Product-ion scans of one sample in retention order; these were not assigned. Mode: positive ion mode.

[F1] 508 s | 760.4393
141.8145/4%
184.0735/81%
185.0773/6%
273.7149/4%
312.7400/5%
333.2985/5%
452.1396/5%
723.5934/6%
727.4380/45%
743.4334/100%

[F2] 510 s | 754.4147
91.9237/2%
108.8736/2%
184.0739/33%
230.9648/3%
476.9865/3%
497.8890/2%
509.0557/3%
518.2679/4%
541.8007/3%
721.1371/3%
723.6566/5%
736.4115/4%
754.4189/100%

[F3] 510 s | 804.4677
184.0741/100%
204.7979/23%
300.8990/19%
382.7287/22%
396.7385/24%
417.1300/23%
431.1673/21%
786.4619/45%

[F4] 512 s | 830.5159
158.8618/4%
171.9613/4%
184.0743/19%
314.8940/5%
723.5186/5%
812.5029/7%
830.5215/100%

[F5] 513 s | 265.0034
59.8880/2%
62.9595/2%
241.9874/4%
255.9786/4%
256.0035/74%
265.0038/100%

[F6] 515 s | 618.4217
76.0348/3%
78.9005/3%
97.8634/2%
159.1586/3%
184.0741/19%
336.2448/3%
348.4274/3%
398.6619/3%
476.9233/4%
618.4211/100%

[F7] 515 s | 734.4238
100.0821/4%
107.9117/4%
184.0734/100%
185.0772/11%
222.8546/4%
343.6770/6%
542.2199/5%
699.4097/7%
701.4233/37%
717.4198/73%
723.6375/8%

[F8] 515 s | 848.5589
184.0751/36%
238.9423/7%
310.1703/7%
382.4340/8%
437.2538/7%
460.8491/8%
572.6265/9%
697.3251/7%
723.6558/10%
830.5422/100%

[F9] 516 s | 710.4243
52.9915/5%
81.1077/6%
123.1671/6%
125.9579/7%
163.0802/6%
184.0736/64%
262.7910/6%
280.7903/6%
317.1928/6%
457.1338/6%
676.4164/13%
692.4187/27%
710.4257/100%

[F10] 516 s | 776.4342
71.0493/2%
71.0534/5%
184.0735/62%
636.3148/4%
676.3485/1%
740.4121/8%
742.4297/31%
758.4252/58%
776.4352/100%

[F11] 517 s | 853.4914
184.0739/100%
723.8021/46%
835.4717/32%

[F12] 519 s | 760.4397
71.0650/1%
139.9674/2%
161.0598/1%
180.1163/2%
184.0734/60%
185.0777/9%
661.3510/3%
723.5865/3%
725.4240/11%
727.4373/30%
743.4335/100%

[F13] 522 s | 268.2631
57.0297/1%
71.0281/2%
71.0316/15%
71.0864/1%
98.9846/8%
119.1100/1%
144.1649/1%
151.1116/2%
152.1156/2%
169.1225/1%
170.1259/2%
238.2529/4%
250.2541/2%
268.2634/100%

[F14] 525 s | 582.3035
68.0576/6%
70.9128/6%
79.9127/6%
235.0613/9%
292.9378/8%
303.7668/8%
308.9648/10%
582.3035/100%

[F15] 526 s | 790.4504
61.9813/1%
64.0295/2%
184.0736/31%
193.0760/2%
200.2234/2%
230.9165/2%
378.7247/2%
535.6605/2%
601.6980/2%
723.6002/3%
756.4456/7%
772.4428/21%
790.4584/100%

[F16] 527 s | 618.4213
51.0111/1%
57.0222/2%
93.9594/2%
183.0951/2%
184.0730/21%
378.0547/2%
618.4213/100%

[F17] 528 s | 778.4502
166.8578/1%
184.0736/36%
195.1475/1%
240.9831/1%
619.4462/1%
701.0227/1%
742.4213/1%
744.4450/18%
760.4399/42%
778.4503/100%

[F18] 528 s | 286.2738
64.0612/4%
65.9685/4%
111.1343/5%
174.9050/5%
183.1257/5%
268.2637/100%

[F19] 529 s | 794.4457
89.9896/2%
91.0535/2%
104.9563/3%
179.2325/3%
184.0729/32%
722.9647/4%
760.4440/4%
776.4265/12%
794.4460/100%

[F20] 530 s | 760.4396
59.8916/2%
104.1075/2%
120.8587/2%
184.0733/53%
185.0774/8%
303.8823/2%
432.1748/3%
442.2251/2%
501.9613/2%
723.6058/4%
725.4233/9%
727.4376/34%
743.4326/100%
743.5675/4%

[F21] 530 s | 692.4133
148.8944/6%
184.0745/23%
189.7840/5%
304.7639/6%
373.3510/7%
400.8481/6%
409.4437/6%
466.5233/6%
658.3966/10%
673.6031/8%
674.4025/12%
692.4194/100%

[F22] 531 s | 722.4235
58.9459/2%
129.8531/2%
153.1610/2%
184.0733/53%
205.8309/2%
215.0149/2%
314.7470/2%
474.9948/3%
552.8945/2%
686.4094/4%
688.4184/35%
704.4151/53%
722.4241/100%

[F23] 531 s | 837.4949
169.0509/6%
184.0740/25%
202.1351/5%
230.2910/4%
595.6210/5%
733.3883/5%
837.5051/100%

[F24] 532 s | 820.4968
184.0736/16%
212.9637/2%
250.1670/2%
278.9023/2%
392.0932/2%
401.3722/2%
474.5428/2%
690.1873/2%
802.4919/12%
820.4977/100%

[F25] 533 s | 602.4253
90.1276/2%
96.0208/2%
137.9736/2%
167.0884/2%
184.0734/17%
199.2225/2%
264.2119/2%
276.0978/2%
444.2531/2%
512.2129/2%
516.3926/2%
521.3501/3%
602.4316/100%

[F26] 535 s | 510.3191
184.0734/100%
185.0777/11%
186.0783/5%
231.9572/6%
285.8302/5%
399.4709/5%
457.5582/6%
503.3414/7%
503.8187/8%

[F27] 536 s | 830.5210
114.9898/2%
119.9391/2%
165.9212/2%
184.0739/10%
206.0526/2%
723.3744/3%
738.4426/2%
812.5106/8%
830.5175/100%

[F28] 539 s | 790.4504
72.0134/5%
72.0177/2%
82.9073/1%
100.0693/1%
180.2134/1%
184.0735/44%
185.0549/1%
211.8296/1%
232.8497/1%
286.0499/1%
339.3622/1%
420.5114/1%
723.5887/2%
754.4310/2%
756.4440/13%
772.4409/35%
781.4576/2%
790.4605/100%

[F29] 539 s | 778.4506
71.9694/9%
92.9261/1%
122.1508/1%
181.8638/2%
184.0736/48%
304.3564/2%
371.3628/2%
392.7553/2%
394.8766/1%
395.7855/2%
723.5157/3%
742.4389/2%
744.4445/14%
760.4409/38%
778.4510/100%

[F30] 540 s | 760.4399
91.9714/3%
184.0734/87%
185.0775/7%
214.1811/3%
723.4913/6%
725.4230/14%
727.4390/46%
743.4333/100%

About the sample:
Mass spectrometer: Q Exactive
Study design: LC-MS/MS data from mouse whole brain lipid extracts and lipid standard mixes were acquired to support FDR-controlled metabolite annotation for imaging mass spectrometry. The runs differ mainly in collision energy and sample type (brain extract vs standard mix).
Preparation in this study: Mouse whole brain chloroform lipid extract diluted 3x; reverse phase LC, Q Exactive, positive electrospray, MS/MS with inclusion list at several collision energies.
Material: lipid standard mix
Run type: standard
Dataset: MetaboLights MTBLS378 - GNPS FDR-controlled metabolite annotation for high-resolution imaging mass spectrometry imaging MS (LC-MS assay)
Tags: GNPS Metabolomics MetaboLights
